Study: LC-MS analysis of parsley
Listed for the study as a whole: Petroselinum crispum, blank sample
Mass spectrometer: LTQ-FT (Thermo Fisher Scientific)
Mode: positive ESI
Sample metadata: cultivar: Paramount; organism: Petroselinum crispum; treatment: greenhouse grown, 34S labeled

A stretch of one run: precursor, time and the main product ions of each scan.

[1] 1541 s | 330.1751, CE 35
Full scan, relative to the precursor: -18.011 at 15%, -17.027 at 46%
150.0306:39
151.0368:114
168.0994:152
230.9565:32
284.3045:40
312.0339:274
312.8732:999

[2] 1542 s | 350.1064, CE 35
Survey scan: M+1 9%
209.1094:49
226.9847:999
318.0039:33
332.2030:38

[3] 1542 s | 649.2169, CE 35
343.1800:311
365.1458:333
366.3491:488
447.8242:593
457.1819:629
466.1666:350
505.1494:327
516.9817:999
520.4960:357
534.4708:330

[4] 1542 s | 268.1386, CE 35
88.9841:40
135.9463:999
232.9660:129
250.1083:116
250.9394:252

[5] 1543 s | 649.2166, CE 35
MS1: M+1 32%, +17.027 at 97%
284.9667:396
306.8139:999
322.6782:332
325.2372:307
458.7621:298
476.1559:308
480.8865:337
517.6840:290
605.5038:287
631.2994:369

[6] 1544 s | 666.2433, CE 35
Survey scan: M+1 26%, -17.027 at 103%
309.1382:68
364.9890:81
459.3569:134
475.0695:167
546.1779:99
617.5001:48
629.8912:78
630.6481:136
648.3813:742
649.0157:999

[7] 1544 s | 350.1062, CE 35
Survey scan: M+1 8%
209.1242:55
226.9802:999

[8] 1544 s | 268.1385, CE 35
88.9668:31
135.9628:999
150.1741:38
151.1277:65
182.0544:66
222.1213:38
232.9546:69
250.2618:232
251.1637:83

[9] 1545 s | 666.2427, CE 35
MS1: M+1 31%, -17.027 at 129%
285.0475:42
314.6848:32
342.8783:53
382.4729:32
457.1806:60
458.6736:65
630.9494:57
647.8276:35
648.8024:999
649.5410:46

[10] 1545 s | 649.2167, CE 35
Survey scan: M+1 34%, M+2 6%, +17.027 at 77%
228.9082:215
304.0983:227
529.3667:161
632.1492:999
633.0218:149
635.3810:512

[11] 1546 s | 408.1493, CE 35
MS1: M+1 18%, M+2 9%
179.9908:31
211.0646:999
228.2070:33
245.9089:66
390.1548:54

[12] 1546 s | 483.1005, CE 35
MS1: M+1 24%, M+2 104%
354.0841:999
465.1571:74

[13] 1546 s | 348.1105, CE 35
123.0888:38
150.0039:35
151.0598:96
168.0058:166
168.9338:294
185.9407:292
209.1264:63
226.9709:999
312.3131:68
330.2052:57

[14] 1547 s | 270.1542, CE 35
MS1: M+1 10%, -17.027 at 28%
153.0169:50
172.0444:67
224.1195:124
229.1400:67
252.2588:310
253.0723:999

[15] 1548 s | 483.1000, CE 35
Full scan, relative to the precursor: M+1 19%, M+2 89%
354.1211:999
465.1943:80

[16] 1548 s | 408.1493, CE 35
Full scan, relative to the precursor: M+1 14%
210.9994:999
228.7495:58
245.9680:57
364.0343:53
390.0616:72
391.0252:34

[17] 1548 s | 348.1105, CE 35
123.0332:57
150.1561:75
150.9562:124
168.0056:375
169.0206:379
180.1046:35
186.0184:480
227.0523:999
312.3334:81
330.0868:84

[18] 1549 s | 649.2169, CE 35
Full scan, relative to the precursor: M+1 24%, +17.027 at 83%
304.1126:322
364.3199:348
464.2823:575
476.4423:425
542.0004:949
560.2787:679
606.4617:568
613.6270:321
614.9432:451
632.1190:999

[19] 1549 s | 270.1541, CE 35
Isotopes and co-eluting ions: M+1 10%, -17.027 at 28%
145.0996:44
152.9455:157
157.9573:49
172.0186:110
210.1575:41
224.1080:92
229.0345:72
234.1471:34
251.9642:374
253.0320:999

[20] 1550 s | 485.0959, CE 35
356.0806:999
467.1762:75

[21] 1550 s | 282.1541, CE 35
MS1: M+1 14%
85.0611:63
136.0880:96
163.1283:97
173.9603:59
199.9288:114
229.1348:999
237.1780:69
246.7468:466
264.0777:207
266.0447:59

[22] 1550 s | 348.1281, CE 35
121.9203:63
122.9707:100
150.0535:133
151.0182:181
168.0186:671
169.0206:455
180.0722:61
185.9714:976
227.0322:999
330.2698:170

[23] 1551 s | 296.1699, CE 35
210.1700:126
215.2013:157
236.0132:107
251.2526:337
252.0247:104
254.0553:137
261.1378:142
268.0777:153
278.0958:999
279.0479:382

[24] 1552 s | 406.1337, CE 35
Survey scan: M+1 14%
181.0911:261
226.2477:140
227.0224:999
244.0724:152
244.9352:59
259.0820:54
304.8018:48
360.9375:107
387.2637:112
388.3077:91

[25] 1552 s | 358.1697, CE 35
133.0383:31
151.0131:999
196.0965:71
312.8992:168

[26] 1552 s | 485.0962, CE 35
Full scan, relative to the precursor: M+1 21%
356.0124:999
467.1491:80

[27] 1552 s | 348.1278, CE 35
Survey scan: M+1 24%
123.0379:100
149.9930:149
151.0480:162
168.0715:840
168.9517:450
180.0669:71
185.9675:999
226.9911:635
312.7346:57
330.1057:124

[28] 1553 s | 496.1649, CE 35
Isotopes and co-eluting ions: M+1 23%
162.8679:364
207.0652:313
266.9784:999
302.9522:687
321.0497:688
334.0418:131
338.8096:688
356.0515:779
382.9569:122
478.2877:410

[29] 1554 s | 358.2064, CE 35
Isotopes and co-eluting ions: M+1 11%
151.0172:999
196.0651:122
312.8866:168

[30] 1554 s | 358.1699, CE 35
151.0779:999
196.0238:150
313.0629:108

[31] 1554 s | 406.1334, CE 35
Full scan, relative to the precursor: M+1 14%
179.9816:166
181.1026:315
227.1298:999
244.2073:54
285.0443:92
290.9850:84
361.1400:61
362.1497:46
370.2888:86
388.0376:254

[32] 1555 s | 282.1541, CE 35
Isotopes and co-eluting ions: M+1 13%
84.9703:56
144.8797:36
162.9339:44
211.1682:35
229.0084:999
236.1981:30
246.1756:111
246.9743:254
264.0583:140
264.9819:55

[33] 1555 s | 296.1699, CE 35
209.9514:106
218.0839:93
242.2336:151
250.1723:205
251.0881:356
252.0822:238
254.0884:172
278.1207:999
279.1779:159
281.0761:91

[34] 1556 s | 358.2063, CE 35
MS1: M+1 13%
151.0507:999
196.0679:145
294.8422:38
313.0293:130

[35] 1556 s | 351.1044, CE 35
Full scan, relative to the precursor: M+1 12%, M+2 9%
176.1254:194
219.0646:999
231.7959:155
253.0203:606
305.3370:178
307.2108:218
314.2136:175
323.3760:204
332.3178:451
333.1575:444

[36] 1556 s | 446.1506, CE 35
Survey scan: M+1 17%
134.9865:81
152.0744:999

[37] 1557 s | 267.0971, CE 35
149.9955:999

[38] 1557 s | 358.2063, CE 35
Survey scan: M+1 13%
151.0221:999
152.0444:720
196.0321:147
197.0244:311
295.0504:32
312.8290:68
313.8119:282
340.7281:91

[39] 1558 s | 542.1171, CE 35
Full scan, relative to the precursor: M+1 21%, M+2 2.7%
233.1453:57
310.0503:105
321.1232:53
336.0453:93
337.2011:186
338.0403:999
411.0914:61
412.0663:157
413.0682:754
524.1680:121

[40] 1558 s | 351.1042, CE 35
188.9367:524
209.0354:400
219.1300:999
252.9456:788
260.0655:281
261.1719:394
305.1237:415
307.3047:630
323.3547:285
333.2786:970

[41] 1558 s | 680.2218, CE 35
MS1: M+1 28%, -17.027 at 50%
254.9957:246
280.8044:322
299.0375:441
305.2114:192
322.8505:398
364.9356:788
471.0034:207
472.4185:316
645.2574:188
662.5472:999

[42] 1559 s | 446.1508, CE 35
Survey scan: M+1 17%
135.0695:71
151.9687:999

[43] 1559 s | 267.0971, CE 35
149.9686:999

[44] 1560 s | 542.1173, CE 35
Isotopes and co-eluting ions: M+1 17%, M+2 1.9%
233.0597:61
310.0465:121
321.1740:48
336.0012:81
337.1905:169
338.0688:999
411.0466:49
412.0873:134
413.0790:736
524.1979:100

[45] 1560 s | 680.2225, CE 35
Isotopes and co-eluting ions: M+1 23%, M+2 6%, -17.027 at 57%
254.9728:236
280.9774:179
298.9614:692
307.0178:350
322.8530:202
364.8610:999
454.8829:177
471.0669:219
472.4578:365
662.6911:843

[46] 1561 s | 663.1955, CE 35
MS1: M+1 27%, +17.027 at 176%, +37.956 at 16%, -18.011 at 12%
282.9479:339
355.2697:379
388.0036:298
397.0609:878
497.2394:510
500.9703:999
529.4526:298
601.1971:400
619.4180:630
626.9462:396

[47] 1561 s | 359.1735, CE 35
133.0874:40
150.9600:999
152.0478:806
196.0500:79
197.1573:112
295.9066:71
312.9677:150
313.9204:203
340.4079:97
341.2634:117

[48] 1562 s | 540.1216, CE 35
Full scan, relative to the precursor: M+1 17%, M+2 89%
230.9735:30
308.0370:112
319.0724:45
336.0840:999
411.0356:736
522.1611:115

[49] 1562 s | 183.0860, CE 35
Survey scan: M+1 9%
68.9904:41
128.9755:94
141.9628:147
147.0927:582
164.9769:999

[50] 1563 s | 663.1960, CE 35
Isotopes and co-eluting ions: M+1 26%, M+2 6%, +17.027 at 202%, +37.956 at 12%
372.3336:381
415.0596:567
472.8514:144
487.0006:470
492.7664:224
501.2184:234
522.1196:487
627.2691:351
631.0776:999
645.2503:164

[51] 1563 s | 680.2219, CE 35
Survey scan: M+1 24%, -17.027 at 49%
255.1880:123
298.6815:162
300.1759:158
305.1018:131
364.8443:422
365.9951:523
472.1545:154
497.4939:216
662.7804:181
663.4758:999

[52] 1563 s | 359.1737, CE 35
134.0974:31
151.0353:999
152.0424:646
196.0669:39
197.1187:34
264.1412:45
295.8276:33
312.8945:90
313.9518:288
341.2057:92

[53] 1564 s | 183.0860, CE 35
68.9280:43
99.0132:30
128.9014:114
141.8694:159
146.9854:625
164.9426:999

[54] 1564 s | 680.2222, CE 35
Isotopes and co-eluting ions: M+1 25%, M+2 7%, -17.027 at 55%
245.3064:254
298.6992:209
364.8507:373
366.0369:277
472.0346:240
473.4490:588
489.3825:233
644.5576:302
645.8488:310
663.5950:999

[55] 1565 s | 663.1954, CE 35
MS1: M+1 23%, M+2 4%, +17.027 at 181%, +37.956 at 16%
211.1355:273
264.7116:511
269.1161:437
286.9642:304
322.7867:478
364.3060:572
365.0481:487
495.9344:279
628.7790:999
645.8725:363

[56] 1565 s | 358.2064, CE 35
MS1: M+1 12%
151.0207:999
151.9327:867
196.9260:56
296.0118:51
313.8701:280
340.6798:142
341.7112:52

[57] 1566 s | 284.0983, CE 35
152.0000:999
248.2510:42
249.0502:37
265.2419:40
266.2416:92
267.1140:47

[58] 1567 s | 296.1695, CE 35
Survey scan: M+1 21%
99.0928:171
135.0272:339
239.2793:137
251.0790:99
253.1425:152
256.0765:161
279.0963:999
281.0264:289
287.9362:132
288.6911:168

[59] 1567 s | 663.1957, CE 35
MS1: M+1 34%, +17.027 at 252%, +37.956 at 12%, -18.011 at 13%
211.0833:618
254.8761:591
264.8914:694
307.0549:999
365.2471:760
382.7341:631
418.7435:658
434.3506:614
495.2641:648
628.9308:870

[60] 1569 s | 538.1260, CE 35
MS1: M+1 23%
231.0830:64
306.1138:83
317.1263:38
334.0018:999
409.0613:773
520.0936:116

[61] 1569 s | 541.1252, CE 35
308.0139:99
309.1097:78
319.0187:51
320.1006:37
336.0327:999
337.1032:618
411.0583:708
412.0332:576
522.1607:93
523.2655:99

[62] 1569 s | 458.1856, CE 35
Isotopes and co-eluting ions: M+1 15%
145.0672:50
163.0023:119
319.8279:59
320.7171:868
338.2680:151
338.9317:999
394.3269:42
422.9084:123
440.2699:204
452.3575:54

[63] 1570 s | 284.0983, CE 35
152.0300:999
240.1478:33
247.2464:32
248.7303:58
265.1974:59
266.2596:106
267.0262:80

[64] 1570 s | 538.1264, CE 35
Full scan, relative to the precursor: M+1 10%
231.1426:51
306.0861:111
317.0477:40
334.0248:999
409.0491:770
520.1429:113

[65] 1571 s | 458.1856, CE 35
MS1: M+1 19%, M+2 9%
162.8720:156
302.9730:33
320.1686:108
320.8741:710
326.1054:52
338.2056:129
338.9476:999
378.9176:40
422.5178:80
440.3425:117

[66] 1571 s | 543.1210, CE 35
233.0531:60
310.0320:111
311.1033:46
321.1590:37
338.0072:999
338.9845:582
412.9825:811
414.0847:498
524.1511:94
525.1008:149

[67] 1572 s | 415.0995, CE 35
234.0315:104
234.8681:76
252.0962:711
253.0394:182
283.3274:77
297.3306:78
369.7034:66
379.3582:97
397.1075:999
398.1498:75

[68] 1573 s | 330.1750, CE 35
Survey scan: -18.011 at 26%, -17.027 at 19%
149.8519:63
151.0731:276
168.0903:189
190.0815:37
191.1078:45
277.0170:54
295.0053:235
312.0464:493
312.8458:999
321.2000:40

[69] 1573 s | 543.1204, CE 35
233.0491:91
310.0536:119
311.0807:47
321.1116:56
338.0526:999
339.1103:730
413.0890:910
414.0995:609
524.1584:91
525.2151:191

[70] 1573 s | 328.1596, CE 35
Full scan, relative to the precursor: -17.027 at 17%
121.1390:42
130.8659:48
148.9655:999
166.0462:51
268.2780:52
282.1092:63
283.0533:107
293.1540:56
309.9271:352
310.8454:753

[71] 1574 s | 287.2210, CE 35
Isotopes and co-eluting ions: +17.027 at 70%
124.9402:143
174.8519:257
200.8957:82
202.9829:999
224.9749:195
227.0064:96
227.9576:92
246.2641:68
269.1802:716
277.9077:106

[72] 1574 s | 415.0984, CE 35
230.9111:60
252.0329:266
253.1623:277
279.7892:63
283.0200:64
339.9740:120
369.0874:78
384.9452:65
397.1819:999
398.1025:88

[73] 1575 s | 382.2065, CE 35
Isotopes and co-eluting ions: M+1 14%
132.0773:218
136.9928:163
167.0750:643
220.2480:262
253.0414:297
292.2673:163
293.0531:241
311.0607:227
346.2766:528
364.1352:999

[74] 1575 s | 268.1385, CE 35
88.9189:199
136.1052:230
151.0720:135
197.1463:105
221.9797:103
223.1004:110
232.1384:103
232.9032:610
249.9551:346
250.8950:999

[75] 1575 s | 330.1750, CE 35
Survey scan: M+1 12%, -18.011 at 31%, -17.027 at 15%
150.0343:93
151.0403:276
168.0117:301
177.9469:73
259.0317:69
284.1130:81
295.1121:225
312.1980:873
313.0257:999
321.2214:74

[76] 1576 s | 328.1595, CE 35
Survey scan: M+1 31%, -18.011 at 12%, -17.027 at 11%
120.8978:93
130.9475:41
149.0262:999
165.8778:51
282.1511:61
283.2137:103
284.1779:67
292.8469:119
310.3019:458
311.0089:428

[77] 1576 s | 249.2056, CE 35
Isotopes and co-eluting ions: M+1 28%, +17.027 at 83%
114.9349:281
117.0084:97
172.9892:999
189.0452:55
203.2309:217
204.0426:335
207.1006:45
220.9786:65
231.0111:610
239.8790:45

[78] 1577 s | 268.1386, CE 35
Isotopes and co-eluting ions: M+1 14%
88.9828:358
135.9762:176
151.0029:67
196.8869:187
215.0837:105
222.1529:50
232.1368:204
232.8596:999
240.2788:46
258.9714:52

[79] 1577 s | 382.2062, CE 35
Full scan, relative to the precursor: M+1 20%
131.9986:244
149.1040:350
166.9205:350
201.9475:183
220.0169:356
235.1117:205
293.1676:230
336.0408:192
336.9949:233
364.2371:999

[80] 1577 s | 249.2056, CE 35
114.9921:227
116.9932:210
173.0512:999
174.8449:96
186.0801:70
193.1135:50
203.0811:100
204.0686:482
204.9924:43
230.9263:576

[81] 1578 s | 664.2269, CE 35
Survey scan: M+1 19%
264.9620:588
306.7556:495
364.4201:717
365.0558:999
413.0307:395
438.6586:638
535.3689:445
628.0316:597
628.8699:660
646.2344:363

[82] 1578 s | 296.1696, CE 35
118.9116:300
136.0130:77
180.2007:120
212.0136:254
231.0932:94
248.9028:89
252.2487:94
262.2551:132
263.0353:999
279.7737:114

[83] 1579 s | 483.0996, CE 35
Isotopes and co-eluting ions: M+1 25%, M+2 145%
353.9855:999
465.1396:88

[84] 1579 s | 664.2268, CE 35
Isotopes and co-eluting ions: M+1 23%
210.8904:257
255.1603:229
264.9069:514
306.9120:246
364.8436:999
454.8505:274
496.5266:206
524.0831:241
627.6152:403
628.6290:622

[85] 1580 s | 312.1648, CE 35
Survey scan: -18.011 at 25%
133.9861:350
134.9902:276
152.0646:999
268.1480:65
271.2094:65
278.2884:87
279.0770:261
286.3533:109
295.8167:298
305.1053:72

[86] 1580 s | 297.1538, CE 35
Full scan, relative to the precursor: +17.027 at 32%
134.8650:157
221.2752:68
251.1851:148
252.2412:149
261.2258:97
269.1592:65
274.1478:49
279.1544:999
281.1502:165
288.1497:62

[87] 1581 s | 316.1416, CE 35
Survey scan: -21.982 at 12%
154.1166:87
197.1013:76
227.0031:55
235.2225:72
263.1174:146
272.0579:62
280.1539:72
280.8830:93
298.1151:999
298.9761:262

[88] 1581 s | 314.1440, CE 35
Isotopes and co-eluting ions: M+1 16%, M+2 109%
134.1402:240
134.9502:152
152.0516:539
278.8778:180
295.9218:292
296.8076:999

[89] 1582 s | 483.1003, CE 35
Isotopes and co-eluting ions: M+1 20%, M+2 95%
354.0746:999
465.1280:79

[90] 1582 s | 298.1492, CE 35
100.9551:68
118.8408:303
180.0247:186
212.0160:129
231.1018:98
262.2294:232
262.9395:999
280.1105:378
280.9479:168
288.8725:76

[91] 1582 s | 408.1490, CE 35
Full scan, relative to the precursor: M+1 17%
211.0758:999
227.9615:35
228.9241:38
246.0259:88
363.1745:69
364.2588:82
390.0932:127

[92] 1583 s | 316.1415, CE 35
154.0974:126
227.0607:65
263.0176:424
273.3181:75
280.2640:111
280.8855:274
298.2388:999
298.9131:835
300.1288:91
307.3313:63

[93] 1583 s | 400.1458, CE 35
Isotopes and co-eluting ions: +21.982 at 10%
135.9886:999
268.0703:726
382.1429:31

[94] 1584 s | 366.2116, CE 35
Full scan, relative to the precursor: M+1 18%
116.0171:76
151.0436:94
203.9953:999
236.1599:84
260.2963:81
261.0662:255
299.9169:76
320.2808:82
330.1135:222
348.3012:835

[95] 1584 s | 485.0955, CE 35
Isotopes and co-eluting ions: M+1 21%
356.0930:999
467.1413:83

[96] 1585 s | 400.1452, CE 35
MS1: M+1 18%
135.9716:999
268.1852:716
381.2900:33

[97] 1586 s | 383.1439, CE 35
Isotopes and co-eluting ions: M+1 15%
203.0589:88
217.1486:61
221.1424:101
227.1771:48
245.0654:84
263.1030:622
329.2336:35
347.1577:151
348.2084:70
365.1770:999

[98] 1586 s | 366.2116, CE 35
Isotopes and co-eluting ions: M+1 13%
186.2313:137
188.1446:80
202.0314:98
203.9878:999
235.8980:127
281.7553:81
294.9219:107
330.3893:78
348.3088:603
356.8158:113

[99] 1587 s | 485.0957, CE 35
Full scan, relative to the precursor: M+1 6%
356.0334:999
467.1817:76

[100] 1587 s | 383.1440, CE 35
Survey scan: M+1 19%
203.1113:97
217.0103:65
221.0652:107
227.0703:43
245.1497:103
263.0630:630
329.1075:39
347.0738:143
348.2306:56
365.1297:999

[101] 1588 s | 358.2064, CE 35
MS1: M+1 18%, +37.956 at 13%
151.0280:999
312.9633:138
340.2937:55

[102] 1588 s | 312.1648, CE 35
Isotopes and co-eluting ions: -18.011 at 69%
115.0677:231
132.8741:37
150.0931:46
183.2347:37
267.0242:46
276.9836:139
294.0447:999
295.0134:158
302.7422:272

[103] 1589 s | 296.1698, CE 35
132.0794:76
134.0032:160
209.9332:330
236.0876:205
250.0248:189
251.1510:322
268.1430:151
278.0215:999
278.9347:268
287.0558:278

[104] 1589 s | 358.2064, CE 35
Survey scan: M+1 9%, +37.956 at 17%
151.0712:999
312.8133:155

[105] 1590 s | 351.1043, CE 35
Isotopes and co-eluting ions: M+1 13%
176.1136:236
186.9580:274
188.0564:365
209.0411:518
219.1090:697
252.9829:619
284.7843:412
305.1274:999
307.0294:435
332.9995:832

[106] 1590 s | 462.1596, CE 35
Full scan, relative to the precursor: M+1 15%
166.0000:30
193.0560:81
206.9566:42
225.0832:32
300.2255:38
416.3085:33
426.4294:36
444.1632:999

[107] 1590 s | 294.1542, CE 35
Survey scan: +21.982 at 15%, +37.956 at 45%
114.0766:159
132.0383:999
220.1543:45
248.3131:102
249.1087:503
275.9912:150
277.1324:228
284.8732:86
285.7928:37

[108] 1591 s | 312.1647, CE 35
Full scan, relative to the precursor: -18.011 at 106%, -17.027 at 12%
115.0156:220
150.0621:61
183.1109:47
247.9545:33
276.1208:67
276.9838:264
284.1869:38
294.0231:999
294.9496:164
303.3557:83

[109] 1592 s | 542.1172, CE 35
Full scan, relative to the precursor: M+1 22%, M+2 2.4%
233.0042:56
310.1182:97
321.0555:42
336.0448:65
336.9863:117
338.0330:999
411.0316:45
412.1873:167
413.0588:663
524.1599:106

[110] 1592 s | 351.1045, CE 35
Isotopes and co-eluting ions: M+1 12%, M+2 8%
148.0511:162
175.0696:179
176.1372:197
208.9380:212
219.1344:999
252.9465:868
305.1011:638
306.9531:346
332.2969:483
333.2219:641

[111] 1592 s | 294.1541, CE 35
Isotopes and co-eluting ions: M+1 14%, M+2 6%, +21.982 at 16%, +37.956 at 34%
113.9919:167
131.9384:999
188.0280:31
221.9007:45
234.1016:54
249.0538:894
262.1214:33
276.1129:212
277.2346:182
284.8977:60

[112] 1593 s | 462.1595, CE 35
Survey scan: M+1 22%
193.0578:115
207.0846:127
443.4712:30
444.0941:999

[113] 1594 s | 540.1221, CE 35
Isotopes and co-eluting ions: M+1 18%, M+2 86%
308.0576:112
319.0146:45
336.0008:999
411.0225:731
522.1811:107

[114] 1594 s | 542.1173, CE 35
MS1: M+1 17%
233.0616:68
310.1847:100
321.0440:56
336.0526:76
337.2519:178
338.0466:999
411.0787:52
412.2431:161
413.0739:757
524.1354:101

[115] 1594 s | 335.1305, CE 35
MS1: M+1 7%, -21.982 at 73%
172.9252:999
317.1856:48

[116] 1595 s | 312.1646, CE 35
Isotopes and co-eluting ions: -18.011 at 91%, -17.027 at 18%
151.0121:999
232.1408:72
253.2515:81
266.7999:84
277.0750:177
280.8981:56
284.8143:71
294.9805:835
296.1374:122
304.2722:264

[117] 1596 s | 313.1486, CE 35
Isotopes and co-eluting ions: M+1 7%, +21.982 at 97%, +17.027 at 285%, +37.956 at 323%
151.0730:999
191.0035:72
257.1370:53
264.1043:49
267.1841:53
271.0909:73
295.0907:628
296.1529:67
298.1355:71
304.3474:59

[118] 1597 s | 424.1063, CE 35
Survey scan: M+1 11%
172.9626:304
261.1830:61
262.0407:999
388.0734:32
406.1356:89
